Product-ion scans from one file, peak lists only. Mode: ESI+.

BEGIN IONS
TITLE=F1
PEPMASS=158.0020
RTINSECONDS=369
102.013 841
102.034 484
106.993 181
110.020 968
111.020 999
112.020 315
113.964 196
118.067 197
125.986 172
128.952 263
END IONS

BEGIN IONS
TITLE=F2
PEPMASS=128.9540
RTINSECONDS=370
102.016 912
106.118 142
112.959 203
113.957 133
113.965 999
114.976 130
115.968 738
115.990 130
125.961 154
128.953 116
END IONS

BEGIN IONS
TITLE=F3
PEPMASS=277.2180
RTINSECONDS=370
102.035 999
107.086 167
109.105 208
121.102 224
137.061 281
147.115 141
149.024 248
163.152 126
201.047 223
219.064 166
END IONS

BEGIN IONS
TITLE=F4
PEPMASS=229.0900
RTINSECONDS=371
102.015 598
102.035 392
103.055 720
110.021 427
111.021 999
112.019 384
115.056 786
127.055 501
151.055 276
152.063 796
END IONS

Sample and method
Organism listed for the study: Fungi
Mass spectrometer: Xevo G2-S QTof
Sample: method: Xevo G2-S QTof, ESI positive, reverse phase C18; extract: ethyl acetate (100%); medium: solid medium; material: fungal culture
Project: Fungi from Brazilian amazon - MMSRG
MassIVE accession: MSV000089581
